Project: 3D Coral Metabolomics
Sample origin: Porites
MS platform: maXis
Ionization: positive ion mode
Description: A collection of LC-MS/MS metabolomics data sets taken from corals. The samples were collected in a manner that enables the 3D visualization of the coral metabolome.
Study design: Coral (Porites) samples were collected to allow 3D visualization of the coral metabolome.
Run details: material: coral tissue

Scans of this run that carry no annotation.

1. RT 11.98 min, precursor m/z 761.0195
[82.9735, 142], [117.1383, 142], [170.9641, 155], [196.9584, 278], [198.9565, 144], [254.9505, 491], [256.9491, 435], [262.9447, 161], [312.9437, 142], [326.8810, 140], [372.9325, 282], [374.9308, 161], [428.9144, 209], [430.9179, 592], [432.9136, 797], [434.9139, 370], [436.9021, 142], [484.3780, 140], [486.9070, 179], [488.9121, 577], [490.9084, 999], [492.9013, 646], [494.9016, 497], [544.8939, 144], [546.8971, 388], [548.8970, 465], [550.8890, 396], [604.8867, 153]

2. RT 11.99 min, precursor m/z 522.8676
[80.9731, 26], [82.9726, 37], [88.0133, 28], [91.0258, 40], [138.9709, 33], [142.9757, 27], [169.1567, 29], [189.1045, 35], [191.1335, 32], [198.9619, 37], [200.9555, 29], [214.1869, 34], [236.1964, 35], [237.2335, 27], [287.1505, 34], [293.3031, 31], [337.2766, 26], [339.8745, 31], [359.0609, 28], [407.3264, 33], [408.9010, 34], [439.4425, 37], [447.0448, 28], [447.4064, 30], [457.1875, 30], [488.3819, 34], [520.6238, 27], [522.8674, 999]

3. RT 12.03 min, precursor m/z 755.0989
[198.9638, 198], [254.9505, 243], [256.9510, 458], [312.9405, 200], [314.9405, 202], [316.9415, 156], [368.3327, 182], [372.9320, 239], [374.9274, 252], [378.9183, 178], [408.1779, 152], [428.9161, 295], [429.9626, 226], [430.9231, 476], [432.9179, 999], [434.9170, 450], [436.9165, 278], [483.9491, 150], [485.9442, 221], [486.9050, 263], [488.9095, 914], [488.9737, 156], [490.9039, 671], [492.9033, 224], [539.9371, 152], [544.9035, 237], [546.8974, 176], [609.3545, 163]

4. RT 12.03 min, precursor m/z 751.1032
[254.9523, 312], [256.9490, 158], [258.9463, 281], [370.9321, 174], [372.9309, 414], [374.9248, 683], [376.9245, 332], [425.9616, 154], [427.0022, 135], [427.9560, 328], [428.9221, 347], [429.4546, 152], [429.9590, 232], [430.9185, 999], [430.9712, 170], [432.9166, 722], [432.9703, 183], [434.9174, 400], [482.9816, 240], [483.9543, 172], [485.9496, 248], [486.9099, 349], [487.9500, 228], [488.9029, 324], [490.9075, 248], [510.8164, 180], [512.8189, 215], [538.9782, 199]

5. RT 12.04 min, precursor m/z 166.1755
[82.0811, 105], [83.0896, 326], [96.1097, 100], [105.0955, 115], [107.1050, 146], [108.1013, 133], [109.1231, 80], [122.1257, 153], [124.1405, 999], [125.1449, 43], [133.1131, 120], [135.1490, 110], [146.1367, 123], [147.1192, 168], [149.1571, 98], [149.1741, 88]

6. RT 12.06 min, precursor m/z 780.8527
[96.9577, 225], [183.8126, 166], [198.9534, 199], [254.9475, 375], [256.9484, 999], [256.9811, 180], [258.9456, 356], [272.9338, 173], [314.9447, 204], [316.9369, 249], [370.9332, 261], [372.9338, 320], [374.9303, 532], [376.9259, 339], [430.9185, 427], [432.9126, 515], [434.9183, 195], [456.0043, 230], [458.0214, 178], [486.9176, 290], [488.9055, 247], [490.9064, 339], [492.9062, 475], [494.9019, 192], [513.9354, 270], [608.8909, 187], [610.8923, 214], [741.9307, 211]

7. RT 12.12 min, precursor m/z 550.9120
[80.9735, 98], [95.1199, 127], [135.0635, 111], [137.1142, 98], [138.9717, 117], [140.9644, 123], [151.0819, 86], [176.1960, 107], [183.1499, 94], [184.9926, 111], [187.1273, 117], [198.1158, 128], [200.9556, 100], [219.0186, 100], [237.2274, 86], [248.1525, 128], [286.0103, 84], [305.2530, 94], [306.2892, 98], [315.3616, 104], [318.9524, 119], [320.3887, 90], [322.0173, 107], [334.2091, 92], [373.4371, 86], [491.5158, 100], [517.5796, 134], [550.9117, 999]

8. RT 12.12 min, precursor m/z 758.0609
[175.2162, 160], [196.9631, 308], [226.1862, 220], [254.9530, 308], [256.9469, 212], [258.9518, 291], [260.9422, 160], [365.3924, 180], [370.9344, 321], [372.9307, 328], [374.9247, 210], [378.9167, 160], [428.9280, 185], [430.9201, 375], [432.9146, 483], [434.9158, 432], [436.9169, 247], [455.0431, 217], [485.9549, 187], [486.9106, 520], [487.9482, 165], [488.9071, 799], [490.9048, 999], [492.9043, 565], [494.9214, 308], [544.8945, 247], [546.9037, 296], [548.8929, 237]

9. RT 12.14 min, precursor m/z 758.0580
[189.0551, 126], [196.9615, 217], [254.9505, 475], [256.9501, 195], [258.9443, 139], [281.2446, 126], [314.9403, 173], [316.9416, 139], [370.9283, 162], [372.9272, 173], [374.9324, 232], [417.9854, 136], [428.9145, 277], [430.9196, 290], [432.9186, 525], [434.9163, 412], [436.9107, 266], [465.8113, 141], [486.9095, 134], [487.9379, 119], [488.9073, 804], [490.9047, 999], [492.8992, 514], [494.9060, 162], [541.9435, 158], [546.8957, 527], [548.8962, 498], [550.8979, 154]

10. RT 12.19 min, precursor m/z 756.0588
[124.1403, 104], [198.9598, 116], [254.9496, 350], [256.9486, 252], [258.9480, 221], [312.9360, 118], [314.9366, 106], [317.0659, 106], [370.9302, 156], [372.9300, 184], [372.9680, 112], [374.9291, 250], [376.9259, 203], [427.9516, 113], [428.9143, 218], [430.9192, 762], [432.9160, 612], [434.9192, 575], [436.9146, 118], [485.9466, 140], [486.9120, 405], [487.9420, 188], [488.9077, 999], [490.9041, 669], [492.9044, 305], [544.9080, 141], [546.8973, 116], [548.9128, 112]

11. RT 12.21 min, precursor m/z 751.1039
[112.0930, 185], [196.9661, 213], [198.9538, 174], [212.2186, 162], [214.2104, 148], [223.2027, 176], [242.0326, 148], [254.9546, 249], [258.9451, 157], [312.9395, 319], [314.9445, 171], [329.3163, 160], [370.9286, 157], [372.9277, 474], [374.9253, 647], [378.9205, 225], [425.9521, 307], [427.9580, 242], [428.9228, 657], [429.9523, 302], [430.9193, 999], [432.9163, 504], [434.9162, 462], [485.9472, 185], [486.9052, 202], [488.9102, 558], [489.9424, 150], [512.8365, 169]

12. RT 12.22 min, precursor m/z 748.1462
[133.1453, 180], [181.1962, 216], [198.9594, 197], [213.2180, 278], [213.2540, 222], [256.9484, 733], [295.2580, 180], [314.9409, 369], [318.9243, 180], [369.9675, 291], [370.9312, 325], [371.9625, 336], [372.9275, 999], [373.9634, 233], [374.9270, 694], [376.9279, 230], [423.0094, 180], [423.9536, 258], [425.9613, 441], [427.9558, 658], [428.9210, 585], [429.9562, 488], [430.9214, 838], [432.9171, 461], [480.9844, 186], [483.9491, 258], [486.9161, 252], [511.8239, 239]

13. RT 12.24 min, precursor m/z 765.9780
[196.9650, 320], [198.9556, 187], [254.9497, 674], [256.9520, 755], [260.9402, 161], [267.2641, 192], [370.9306, 242], [372.9336, 261], [374.9251, 259], [428.9226, 356], [430.9192, 529], [432.9138, 380], [436.9040, 159], [446.8948, 178], [486.9053, 209], [488.9099, 337], [490.9016, 247], [492.9058, 278], [509.3122, 159], [546.9051, 432], [548.8938, 325], [550.8892, 999], [552.8864, 354], [560.8161, 164], [602.8853, 157], [604.8860, 275], [606.8869, 410], [608.8837, 169]

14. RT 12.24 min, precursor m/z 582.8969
[80.9786, 325], [137.0631, 312], [188.1625, 431], [191.1035, 462], [200.9559, 368], [201.9351, 393], [206.9934, 437], [219.0217, 343], [222.9978, 393], [230.1029, 325], [238.2302, 337], [255.1268, 337], [256.9507, 331], [281.2018, 312], [282.8615, 293], [283.3165, 412], [291.2704, 356], [292.3098, 293], [299.2622, 325], [314.3915, 287], [345.3146, 293], [352.3858, 462], [370.3161, 450], [430.9188, 325], [537.8083, 999], [539.7986, 331], [568.5747, 293], [580.8025, 312]

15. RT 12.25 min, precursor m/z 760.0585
[175.2103, 113], [196.9594, 237], [203.1293, 112], [254.9552, 301], [256.9451, 258], [312.9371, 162], [314.9399, 213], [363.0171, 141], [372.9299, 365], [374.9319, 242], [383.9623, 148], [430.9196, 261], [432.9222, 236], [434.9150, 361], [436.9111, 122], [477.5498, 120], [485.9458, 174], [486.9106, 119], [488.9110, 287], [490.9055, 999], [492.9062, 899], [494.9032, 356], [496.8887, 160], [544.8997, 263], [546.8979, 576], [548.8947, 416], [550.8945, 179], [559.8033, 175]

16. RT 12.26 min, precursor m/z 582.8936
[80.9804, 420], [122.1434, 480], [123.0351, 397], [123.1300, 503], [140.1394, 389], [144.1747, 541], [147.0786, 999], [171.1569, 397], [175.1156, 374], [176.1513, 465], [177.1954, 435], [179.0665, 404], [196.9658, 503], [213.0508, 541], [233.1414, 374], [257.1509, 450], [264.9876, 450], [268.2240, 420], [282.0862, 442], [293.0549, 420], [313.2574, 488], [315.1466, 381], [412.3870, 397], [463.4894, 420], [494.8989, 397], [538.8106, 450], [539.8127, 389], [580.8029, 595]

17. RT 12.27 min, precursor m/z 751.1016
[116.1377, 162], [131.0768, 154], [217.0311, 183], [254.9554, 225], [256.9515, 207], [312.9442, 187], [361.2993, 148], [370.9319, 272], [371.9673, 144], [372.9298, 447], [373.0111, 152], [374.9255, 753], [376.9266, 323], [425.9589, 201], [427.9658, 199], [428.9225, 374], [429.9627, 201], [430.9209, 999], [432.9192, 812], [434.9105, 158], [481.9512, 165], [483.9474, 315], [485.9606, 213], [486.9101, 236], [487.9373, 156], [488.9071, 191], [490.9036, 181], [510.8218, 179]

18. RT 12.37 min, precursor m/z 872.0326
[134.1433, 170], [138.9697, 205], [256.9642, 161], [261.1848, 164], [370.9217, 173], [373.3421, 158], [380.4682, 161], [400.3707, 176], [429.3855, 164], [436.5267, 182], [464.4409, 208], [488.9108, 229], [490.9191, 243], [500.3066, 161], [517.3774, 196], [533.5367, 360], [534.5350, 205], [559.8088, 164], [592.5809, 179], [593.5789, 316], [593.6943, 161], [594.6008, 208], [597.8025, 173], [598.9163, 199], [631.5836, 164], [661.8762, 158], [808.1058, 188], [872.0287, 999]

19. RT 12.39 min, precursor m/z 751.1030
[163.1898, 126], [183.2285, 111], [198.9587, 124], [235.0036, 113], [254.9499, 207], [256.9488, 312], [273.2500, 124], [314.9391, 139], [367.9749, 115], [370.9263, 120], [372.9273, 120], [374.9279, 362], [375.0422, 135], [376.9219, 265], [383.0129, 135], [400.3229, 128], [427.9715, 173], [428.9251, 244], [430.9211, 999], [431.9590, 148], [432.9185, 588], [434.9157, 248], [436.9113, 124], [480.9939, 167], [483.9517, 208], [485.9513, 270], [486.9137, 190], [488.9066, 193]

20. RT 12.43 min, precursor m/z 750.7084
[254.8159, 146], [256.8167, 194], [314.7733, 143], [372.7330, 199], [374.7285, 464], [376.7260, 192], [381.7617, 112], [425.7378, 232], [427.7323, 202], [428.6938, 316], [429.7310, 214], [430.6924, 999], [432.6885, 699], [432.7456, 131], [434.6897, 207], [436.6847, 124], [447.7270, 129], [481.7013, 162], [482.7345, 178], [483.6955, 377], [483.7483, 110], [485.6984, 140], [486.5900, 124], [486.6550, 559], [488.6516, 330], [488.7221, 117], [510.5587, 159], [538.6999, 171]

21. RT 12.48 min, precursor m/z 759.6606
[123.0348, 239], [151.0667, 236], [196.8604, 283], [206.8911, 183], [251.8670, 183], [254.8181, 386], [256.8159, 427], [258.8115, 274], [312.7744, 463], [312.8477, 221], [354.9831, 195], [370.7340, 283], [372.7365, 389], [374.7305, 277], [376.7296, 203], [428.6949, 298], [430.6975, 645], [432.6934, 265], [434.6934, 583], [436.6720, 200], [486.6554, 345], [488.6547, 970], [489.6973, 212], [490.6501, 999], [530.0701, 195], [544.6173, 351], [546.6167, 769], [548.6133, 324]

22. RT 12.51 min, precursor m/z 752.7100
[196.8610, 156], [254.8191, 286], [256.8175, 179], [272.8575, 163], [314.7743, 225], [343.1213, 184], [370.7393, 209], [372.7303, 221], [374.7352, 272], [376.6535, 153], [376.7295, 393], [383.7531, 151], [425.7413, 197], [427.7390, 167], [428.6913, 546], [429.7430, 258], [430.6938, 709], [432.6937, 999], [434.6905, 690], [436.6913, 153], [436.7388, 165], [483.7008, 274], [485.6912, 267], [486.6561, 260], [488.6573, 509], [490.6511, 353], [492.6615, 165], [544.6179, 209]

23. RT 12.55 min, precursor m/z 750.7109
[151.0009, 158], [190.0169, 160], [196.8539, 273], [254.8192, 295], [256.8166, 233], [258.8090, 247], [285.0018, 165], [316.7710, 233], [318.7706, 146], [335.9893, 160], [372.7369, 280], [373.7818, 153], [374.7309, 516], [376.7379, 313], [416.8752, 153], [423.7301, 163], [427.7321, 240], [427.7909, 160], [428.7006, 698], [430.6949, 999], [431.7291, 181], [432.6932, 867], [434.6844, 280], [482.7424, 146], [483.6945, 337], [485.6931, 224], [486.6587, 396], [536.7160, 146]

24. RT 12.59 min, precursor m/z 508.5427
[87.9597, 75], [94.0530, 97], [95.0738, 65], [112.0804, 61], [147.0010, 78], [156.9825, 91], [177.0573, 62], [196.8566, 90], [206.0819, 132], [212.8257, 83], [217.0693, 61], [223.0943, 73], [251.0811, 67], [254.2410, 85], [254.8197, 114], [256.2575, 119], [270.0297, 72], [270.2977, 90], [277.1617, 73], [279.1178, 104], [283.2814, 78], [284.2976, 130], [285.2950, 168], [339.1689, 69], [345.1923, 73], [437.5265, 68], [439.1913, 89], [508.5401, 999]

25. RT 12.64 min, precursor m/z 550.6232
[109.0516, 89], [140.8908, 200], [151.0250, 92], [181.1469, 106], [198.8525, 105], [203.0684, 121], [205.0677, 103], [211.0377, 83], [219.0190, 82], [226.9867, 122], [228.2193, 85], [233.0209, 98], [256.8137, 89], [257.0770, 98], [258.8106, 83], [262.9172, 99], [275.1538, 117], [282.2759, 82], [298.3387, 94], [311.1092, 98], [331.0186, 103], [371.1060, 94], [386.6878, 80], [495.2194, 82], [507.2938, 96], [509.5489, 83], [536.5377, 82], [550.6251, 999]

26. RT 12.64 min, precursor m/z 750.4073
[254.8347, 180], [256.8166, 191], [316.7744, 150], [372.7350, 187], [373.7762, 131], [374.7317, 289], [376.7274, 347], [425.7369, 180], [427.7362, 353], [428.6965, 449], [429.7304, 279], [430.6956, 999], [432.6920, 513], [434.6868, 166], [478.7379, 150], [480.7397, 181], [481.7082, 220], [482.7428, 226], [483.7032, 220], [485.6969, 314], [486.6582, 322], [488.6572, 146], [524.2137, 139], [539.6596, 158], [709.3788, 780], [710.3773, 642], [711.3771, 482], [712.3860, 148]

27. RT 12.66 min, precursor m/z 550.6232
[113.0468, 150], [120.9268, 114], [134.9884, 163], [140.8932, 120], [169.0245, 99], [189.0824, 129], [195.0665, 110], [196.8560, 116], [198.8538, 160], [200.8535, 106], [215.9115, 103], [230.9061, 156], [233.0225, 99], [235.1300, 103], [256.8153, 253], [258.8118, 215], [263.1107, 108], [287.0184, 135], [288.1309, 114], [296.3261, 103], [314.7666, 129], [317.1959, 127], [337.0963, 103], [424.7734, 108], [443.2177, 133], [473.3174, 131], [508.5330, 146], [550.6266, 999]

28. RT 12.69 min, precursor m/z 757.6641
[103.0250, 237], [198.8504, 237], [254.8216, 330], [256.8118, 342], [258.0406, 245], [258.8144, 229], [272.7914, 268], [315.0101, 237], [316.7838, 257], [372.7344, 494], [374.7391, 552], [376.7301, 225], [388.7090, 319], [428.7019, 509], [430.6956, 735], [432.6902, 727], [434.6963, 295], [482.9935, 272], [486.6663, 999], [541.6520, 272], [543.6553, 311], [544.6082, 307], [546.6108, 774], [548.6088, 482], [587.3912, 229], [711.4013, 237], [713.3696, 323], [713.3826, 233]

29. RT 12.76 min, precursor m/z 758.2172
[147.0535, 258], [149.0385, 303], [167.0462, 234], [239.0896, 429], [254.8207, 243], [256.8163, 646], [281.0513, 236], [299.0609, 856], [312.7807, 224], [355.0690, 322], [359.0247, 350], [360.0324, 207], [370.7377, 284], [374.7346, 255], [415.0298, 291], [428.7011, 312], [429.0909, 300], [430.6947, 734], [432.6951, 632], [434.6869, 603], [436.6830, 474], [486.6582, 281], [488.6535, 999], [492.6505, 684], [503.1124, 203], [546.6139, 320], [548.6063, 491], [602.5792, 203]

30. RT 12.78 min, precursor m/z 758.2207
[167.0449, 294], [225.0372, 642], [239.0885, 267], [254.8195, 338], [256.8132, 709], [258.8144, 216], [299.0583, 999], [300.0558, 199], [355.0689, 357], [356.0642, 359], [359.0244, 479], [372.7375, 262], [374.7326, 239], [416.0341, 315], [430.0821, 235], [430.6989, 382], [432.6941, 355], [434.6892, 500], [486.6542, 464], [487.6945, 248], [488.6532, 705], [489.6955, 243], [490.6544, 735], [503.1089, 235], [504.1045, 260], [546.6135, 617], [548.6075, 302], [550.6119, 258]

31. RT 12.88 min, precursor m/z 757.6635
[80.9323, 193], [167.0443, 145], [196.8576, 145], [198.8531, 236], [233.0217, 173], [254.8213, 181], [256.8162, 172], [258.8162, 198], [312.7774, 191], [318.7684, 162], [334.8965, 177], [370.7330, 156], [372.7321, 308], [374.7309, 136], [376.7262, 149], [428.6986, 294], [430.6934, 537], [432.6947, 517], [434.6875, 686], [436.6871, 437], [486.6517, 381], [488.6558, 692], [490.6524, 999], [544.6178, 194], [545.6641, 141], [546.6161, 419], [548.6152, 244], [604.5718, 154]

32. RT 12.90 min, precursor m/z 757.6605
[198.8571, 435], [231.7466, 191], [233.0194, 198], [254.8160, 211], [256.8163, 501], [258.8149, 234], [260.8137, 198], [266.0889, 237], [282.7604, 191], [312.7704, 267], [314.7756, 350], [360.8270, 185], [371.0984, 198], [372.7366, 234], [374.7322, 280], [380.7652, 211], [406.9734, 198], [429.2714, 201], [430.6939, 613], [432.6922, 508], [434.6895, 725], [436.6797, 228], [446.2528, 208], [489.6916, 224], [544.6160, 564], [546.6107, 999], [548.6027, 366], [602.5676, 310]

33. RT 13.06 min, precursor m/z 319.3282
[106.9256, 86], [107.1056, 117], [108.0948, 84], [150.1687, 69], [159.1422, 74], [160.1598, 86], [172.1618, 86], [174.1531, 71], [195.2150, 89], [210.2015, 114], [212.2114, 180], [213.2176, 531], [215.2236, 87], [221.2010, 71], [235.2174, 71], [237.2280, 197], [238.2253, 205], [239.2278, 84], [256.2674, 84], [261.2426, 149], [263.2925, 83], [276.2650, 74], [277.2821, 79], [278.2811, 197], [279.2593, 76], [290.2894, 76], [301.2802, 69], [319.3276, 999]

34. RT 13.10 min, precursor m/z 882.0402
[82.1009, 133], [82.9754, 113], [159.0373, 135], [159.1051, 113], [163.9116, 115], [186.2117, 130], [217.0271, 214], [219.0274, 171], [227.0647, 486], [411.0712, 158], [413.0650, 148], [628.9676, 109], [668.9709, 156], [683.9551, 115], [685.9996, 999], [687.0076, 392], [688.0135, 239], [689.9504, 154], [690.9581, 109], [699.0767, 118], [702.0063, 118], [704.0219, 680], [704.1035, 111], [705.0276, 400], [707.9705, 175], [722.0439, 263], [723.0438, 158], [802.0522, 107]

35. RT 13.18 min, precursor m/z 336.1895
[67.0597, 222], [80.9309, 207], [107.0479, 618], [108.0615, 189], [124.0661, 269], [129.0360, 192], [140.0638, 210], [148.0773, 508], [149.0668, 210], [150.0665, 192], [169.0634, 186], [172.0797, 310], [194.0822, 189], [196.0869, 174], [214.0927, 511], [215.0866, 210], [230.1154, 228], [230.1400, 180], [231.1177, 204], [237.1055, 219], [247.0879, 183], [251.1183, 219], [255.1223, 411], [261.0897, 204], [296.0607, 186], [296.1465, 999], [320.1642, 174], [336.1933, 778]
